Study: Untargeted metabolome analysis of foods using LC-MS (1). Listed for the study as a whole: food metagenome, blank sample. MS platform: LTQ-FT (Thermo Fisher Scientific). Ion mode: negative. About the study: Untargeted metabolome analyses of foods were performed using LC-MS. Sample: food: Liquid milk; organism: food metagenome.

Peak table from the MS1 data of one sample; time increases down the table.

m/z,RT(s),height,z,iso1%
520.067,1136,1.4e4,1,15
1012.257,1136,7.9e3,-,-
298.068,1136,7.5e3,-,-
533.130,1136,6.3e3,-,-
640.178,1136,3.8e3,1,24
862.173,1136,3.4e3,-,-
489.141,1136,3.3e3,-,-
790.226,1136,2.4e3,-,-
522.177,1136,1.9e3,-,-
571.085,1139,1.8e4,1,18
875.236,1139,2.3e3,-,-
617.080,1139,1.8e3,-,-
586.040,1142,1.9e4,1,12
555.111,1142,8.5e3,1,18
913.193,1142,6.2e3,1,33
557.088,1142,5.4e3,1,28
300.047,1142,4.3e3,-,-
431.137,1142,3.6e3,-,-
897.218,1142,2.9e3,1,31
587.042,1142,2.3e3,1,35
531.151,1142,2.1e3,-,-
607.061,1142,1.8e3,-,-
690.507,1145,3.5e3,-,-
179.055,1148,4.8e3,1,13
161.045,1148,2.6e3,-,-
387.103,1148,2.4e3,1,18
421.071,1148,2.3e3,-,-
642.157,1151,1.1e4,1,20
389.115,1154,1.1e4,-,-
601.132,1154,5.5e3,-,-
797.206,1154,1.9e3,-,-
731.224,1157,1.1e4,-,-
813.179,1157,5.9e3,-,-
613.799,1157,3.8e3,-,-
472.075,1157,2.3e3,-,-
472.163,1157,2.0e3,-,-
440.085,1159,5.2e3,-,-
487.034,1159,3.0e3,1,14
221.065,1159,1.8e3,-,-
179.055,1162,5.0e3,-,-
387.103,1162,2.6e3,-,-
781.190,1165,1.4e4,1,25
736.125,1165,8.2e3,1,31
789.171,1165,2.5e3,-,-
590.187,1165,2.0e3,-,-
721.188,1168,1.9e4,1,25
439.072,1168,9.9e3,-,-
461.043,1168,3.1e3,-,-
225.060,1168,3.1e3,-,-
457.074,1168,2.8e3,1,19
426.121,1168,2.2e3,-,-
421.072,1168,2.1e3,-,-
471.071,1171,1.6e4,-,-
455.098,1171,6.1e3,1,16
441.030,1171,5.9e3,1,18
486.027,1171,3.7e3,-,-
707.173,1171,2.8e3,-,-
803.150,1171,2.5e3,1,32
767.174,1171,2.5e3,1,34
417.121,1171,2.2e3,-,-
302.099,1171,2.0e3,-,-
379.087,1171,1.9e3,-,-
624.193,1174,2.1e3,-,-
387.100,1174,1.8e3,-,-
720.194,1177,1.7e4,-,-
404.101,1177,6.8e3,-,-
644.209,1177,4.5e3,-,-
609.182,1177,1.8e3,-,-
690.511,1180,3.8e3,-,-
613.790,1180,3.6e3,-,-
503.157,1180,2.3e3,1,30
424.938,1180,2.1e3,-,-
789.155,1183,2.7e3,-,-
552.415,1183,2.7e3,-,-
732.227,1183,2.5e3,-,-
394.586,1183,2.3e3,-,-
497.086,1192,3.4e3,-,-
613.802,1192,3.3e3,-,-
690.525,1192,3.2e3,-,-
839.194,1192,3.0e3,-,-
512.042,1192,2.4e3,1,55
789.167,1192,2.3e3,-,-
483.089,1192,2.1e3,-,-
552.424,1192,2.0e3,-,-
225.060,1198,2.6e3,-,-
690.502,1198,2.6e3,-,-
389.115,1201,8.0e3,-,-
497.121,1201,4.1e3,-,-
387.103,1201,2.1e3,-,-
516.134,1201,2.0e3,-,-
787.260,1204,2.2e3,1,32
445.152,1207,2.4e4,1,15
690.540,1210,2.4e3,-,-
613.815,1210,2.4e3,-,-
457.115,1213,2.3e4,1,16
799.223,1213,1.8e3,1,42
379.080,1216,2.2e4,-,-
472.163,1219,1.0e4,1,15
179.055,1219,4.1e3,-,-
387.103,1222,1.9e3,-,-
179.055,1225,3.9e3,-,-
613.786,1225,2.7e3,-,-
1007.301,1234,6.5e3,1,42
161.045,1234,2.0e3,-,-
369.101,1238,2.4e3,-,-
389.117,1241,5.6e3,-,-
690.502,1244,2.4e3,-,-
789.141,1244,1.8e3,-,-
503.156,1253,5.3e3,1,17
640.187,1253,1.9e3,-,-
369.101,1257,2.8e3,-,-
604.238,1273,8.6e3,1,22
225.060,1273,2.5e3,-,-
613.805,1273,1.9e3,-,-
369.102,1284,2.6e3,-,-
225.061,1287,2.2e3,-,-
298.150,1313,5.2e3,1,15
344.155,1313,2.7e3,1,14
379.080,1343,1.9e3,-,-
629.283,1343,1.9e3,1,41
667.323,1365,2.4e3,2,47
225.061,1377,2.1e3,-,-
327.083,1384,1.2e4,1,11
743.264,1406,5.4e3,1,23
702.238,1406,2.8e3,1,34
673.309,1436,2.0e4,1,27
225.061,1451,2.3e3,-,-
743.265,1470,5.4e3,1,24
702.239,1470,2.9e3,1,26
613.797,1477,1.8e3,-,-
299.062,1488,1.3e4,1,10
641.174,1488,2.1e3,1,19
225.061,1492,2.1e3,-,-
312.094,1503,2.6e3,-,-
515.244,1507,3.8e3,1,29
716.218,1541,5.5e3,1,29
225.061,1541,2.4e3,-,-
357.087,1552,5.4e3,1,12
312.093,1571,1.5e4,1,11
218.103,1601,4.4e3,-,-
225.061,1605,2.2e3,-,-
560.215,1608,2.5e3,1,25
369.102,1608,2.3e3,-,-
227.996,1616,1.8e3,-,-
225.061,1623,1.9e3,-,-
357.087,1627,1.2e4,1,9
457.153,1646,2.5e3,1,16
613.816,1657,1.8e3,-,-
498.178,1668,2.4e3,1,16
380.938,1675,1.8e3,-,-
560.212,1682,1.3e4,1,22
710.233,1682,3.7e3,1,29
527.104,1682,3.0e3,1,14
490.120,1682,2.9e3,-,-
398.163,1682,2.5e3,1,17
690.510,1682,1.9e3,-,-
271.013,1682,1.8e3,-,-
613.789,1682,1.8e3,-,-
272.021,1682,1.8e3,-,-
306.989,1685,4.5e3,1,8
491.128,1685,3.6e3,1,18
475.165,1685,2.8e3,1,17
218.100,1685,2.7e3,-,-
461.167,1685,2.7e3,1,25
372.139,1685,2.5e3,-,-
369.102,1685,2.4e3,-,-
690.527,1685,2.4e3,-,-
459.191,1685,2.1e3,1,27
690.556,1688,2.4e3,-,-
613.831,1688,2.3e3,-,-
382.097,1691,7.0e3,1,13
307.997,1691,2.0e3,1,14
218.102,1697,1.2e4,-,-
613.808,1712,2.1e3,-,-
1004.928,1716,9.1e3,2,105
225.061,1724,2.1e3,1,12
326.109,1728,2.9e3,1,14
457.153,1735,2.2e3,1,27
783.356,1735,1.8e3,-,-
225.061,1750,2.0e3,-,-
372.141,1758,1.9e4,1,11
1115.582,1773,6.7e3,2,124
276.144,1773,5.2e3,1,16
498.179,1781,2.4e3,1,25
1106.574,1789,2.2e3,2,136
1008.035,1793,2.3e3,2,87
804.846,1804,5.9e3,2,69
239.996,1804,3.1e3,-,-
242.012,1804,2.3e3,-,-
783.389,1812,9.1e3,1,32
242.012,1816,3.6e3,1,10
253.118,1820,2.7e3,1,13
225.061,1820,1.8e3,-,-
1238.554,1831,6.2e3,2,108
225.061,1831,1.8e3,-,-
555.346,1846,2.9e3,1,26
854.425,1858,2.6e3,-,-
225.061,1861,1.8e3,-,-
242.012,1873,7.5e3,1,11
239.996,1873,6.4e3,1,19
994.034,1877,7.7e3,2,111
239.996,1881,1.4e4,1,8
242.011,1881,1.1e4,1,7
541.256,1885,5.3e3,1,24
416.165,1885,3.1e3,1,17
767.393,1892,2.9e3,-,-
989.401,1896,2.2e3,2,105
690.520,1896,1.9e3,-,-
613.799,1896,1.9e3,-,-
1278.529,1900,1.2e4,2,122
369.101,1904,2.6e3,-,-
225.060,1904,1.8e3,-,-
1305.486,1908,2.4e3,2,82
989.400,1919,3.1e3,2,117
803.826,1919,2.0e3,2,72
924.954,1923,2.4e3,2,77
411.123,1927,9.0e3,1,17
242.011,1938,8.3e3,1,7
656.316,1938,2.2e3,1,29
768.305,1938,1.8e3,1,20
225.060,1949,2.0e3,-,-
778.470,1956,1.9e3,-,-
690.503,1956,1.9e3,-,-
613.783,1956,1.8e3,-,-
882.416,1964,1.1e4,1,36
1172.112,1964,9.1e3,2,114
859.874,1964,5.8e3,2,79
973.565,1964,4.1e3,-,-
1212.027,1975,2.1e3,2,94
1059.455,1979,2.9e3,1,51
645.364,1979,2.3e3,-,-
1214.486,1994,6.7e3,2,116
1029.382,1994,5.8e3,2,97
1329.698,1998,1.3e4,2,148
1306.699,1998,9.5e3,2,136
789.365,1998,3.3e3,-,-
1317.055,2002,9.0e3,2,124
640.286,2009,2.3e3,1,25
225.060,2009,1.9e3,-,-
645.364,2012,8.1e3,1,34
1473.151,2012,5.7e3,2,152
613.783,2012,2.3e3,-,-
1252.010,2016,4.1e3,2,112
225.060,2019,1.8e3,-,-
387.111,2027,4.2e3,-,-
929.987,2038,1.3e4,2,95
945.477,2038,6.4e3,2,95
1316.601,2042,7.7e3,2,103
815.420,2050,6.2e3,2,83
1180.127,2054,4.7e3,2,152
1137.608,2058,9.4e3,2,115
755.847,2058,4.1e3,2,77
369.101,2058,2.6e3,-,-
1158.115,2062,4.2e3,2,96
690.523,2062,1.9e3,-,-
739.779,2065,2.0e3,2,87
1469.109,2065,1.8e3,-,-
613.784,2069,2.2e3,-,-
1285.674,2073,1.1e4,2,137
1262.675,2073,4.8e3,2,148
789.386,2073,1.9e3,2,55
690.536,2080,2.8e3,-,-
866.866,2080,2.6e3,2,78
613.811,2080,2.3e3,-,-
1212.576,2084,3.3e3,2,123
1058.542,2087,9.5e3,1,61
795.828,2098,1.9e4,2,71
1390.695,2098,1.6e4,2,143
1356.579,2098,5.6e3,2,131
690.511,2098,3.0e3,-,-
613.790,2098,2.8e3,-,-
789.152,2098,2.3e3,-,-
1246.636,2101,8.0e3,2,125
1334.667,2101,2.8e3,1,62
552.448,2101,2.6e3,-,-
964.913,2101,2.2e3,2,107
888.430,2101,2.1e3,1,47
1277.633,2101,2.0e3,2,120
1260.145,2103,3.4e3,2,180
1228.592,2103,2.9e3,2,135
552.401,2103,2.3e3,-,-
394.576,2103,2.2e3,-,-
424.926,2103,1.8e3,-,-
690.550,2106,3.9e3,-,-
1386.061,2106,3.4e3,2,106
1431.112,2106,1.8e3,-,-
789.171,2109,2.3e3,-,-
552.437,2109,2.2e3,-,-
864.479,2112,7.5e3,1,37
613.819,2112,2.8e3,-,-
789.185,2112,2.2e3,-,-
1387.600,2112,2.1e3,1,68
225.060,2112,1.9e3,-,-
779.827,2116,3.6e3,2,64
1136.623,2116,3.3e3,1,50
338.086,2116,2.8e3,-,-
1044.048,2119,2.3e3,-,-
1291.990,2119,2.2e3,2,105
455.093,2122,8.6e3,1,18
955.398,2122,3.4e3,2,71
998.509,2122,3.3e3,2,98
1265.950,2122,2.0e3,-,-
981.495,2122,1.8e3,2,78
1111.550,2126,9.5e3,2,118
690.513,2126,2.7e3,-,-
1222.190,2126,2.6e3,3,160
789.153,2126,2.0e3,-,-
613.791,2130,2.5e3,-,-
1253.011,2130,2.4e3,2,143
425.138,2130,2.2e3,-,-
1409.109,2133,1.2e4,2,156
1116.082,2133,8.4e3,2,124
437.082,2133,3.1e3,-,-
1310.062,2136,7.6e3,2,131
613.806,2136,2.7e3,-,-
690.529,2136,2.6e3,-,-
688.305,2136,2.0e3,-,-
552.428,2136,1.8e3,-,-
952.427,2140,1.1e4,2,96
1095.556,2143,3.0e3,1,54
1336.633,2143,2.6e3,2,139
613.817,2143,2.5e3,-,-
1382.123,2143,2.4e3,-,-
696.383,2143,2.1e3,1,29
293.149,2143,2.0e3,1,14
810.422,2147,2.1e4,1,35
1452.114,2147,4.8e3,2,129
802.849,2147,2.7e3,2,89
769.445,2147,1.9e3,-,-
1097.598,2154,1.1e4,2,119
815.419,2154,6.8e3,2,88
884.384,2154,2.5e3,1,32
369.101,2154,2.5e3,-,-
613.809,2154,2.3e3,-,-
1065.001,2154,1.8e3,-,-
290.159,2157,1.3e4,1,14
973.032,2157,2.8e3,-,-
1016.485,2157,2.1e3,1,59
1188.510,2161,6.2e3,3,216
964.933,2161,3.6e3,2,108
1366.587,2161,2.2e3,-,-
449.200,2161,2.0e3,-,-
1159.836,2168,2.3e3,3,116
1102.080,2172,1.4e4,2,122
1280.585,2172,4.7e3,2,116
1250.657,2172,4.7e3,1,30
1153.561,2172,4.2e3,1,47
1253.051,2172,3.9e3,1,60
1253.552,2172,2.9e3,2,82
1251.157,2175,2.9e3,-,-
613.802,2175,2.1e3,-,-
576.282,2175,2.1e3,-,-
666.786,2179,5.5e3,2,53
1028.960,2179,4.5e3,2,105
225.060,2179,1.9e3,-,-
1157.608,2182,4.3e3,1,52
1100.515,2182,3.3e3,2,133
1055.049,2182,2.9e3,2,121
613.780,2182,2.9e3,-,-
1032.046,2182,2.6e3,2,87
1249.434,2182,2.0e3,1,46
1066.496,2182,2.0e3,2,98
1292.538,2185,7.2e3,2,131
1197.030,2185,5.2e3,1,116
1232.608,2185,4.8e3,2,135
1038.492,2185,3.8e3,2,138
1195.464,2185,2.3e3,1,63
1073.505,2185,2.2e3,1,52
1393.171,2185,2.1e3,-,-
552.406,2185,1.9e3,-,-
844.347,2188,1.4e4,2,71
1135.014,2188,6.8e3,2,102
690.526,2188,3.0e3,-,-
613.806,2188,3.0e3,-,-
552.429,2188,2.0e3,-,-
1288.768,2191,1.6e4,1,72
1010.616,2191,3.6e3,-,-
1429.934,2191,3.1e3,-,-
1429.600,2191,2.9e3,1,63
1430.268,2191,2.7e3,-,-
1148.533,2191,2.6e3,2,111
992.409,2195,4.7e3,2,85
569.178,2195,2.3e3,1,26
1365.584,2195,2.2e3,-,-
1333.263,2195,2.2e3,3,201
1365.913,2195,2.2e3,-,-
835.368,2198,3.6e3,2,114
808.407,2198,2.4e3,1,43
855.889,2198,2.2e3,2,101
1151.986,2201,8.5e3,2,125
1380.229,2205,4.1e3,2,171
829.327,2205,2.8e3,2,90
1403.228,2205,2.8e3,2,141
972.911,2205,2.7e3,2,77
984.478,2205,2.7e3,1,62
730.813,2205,2.1e3,2,75
640.322,2208,1.7e4,1,30
691.801,2208,4.8e3,2,64
613.771,2208,2.7e3,-,-
789.131,2208,2.0e3,-,-
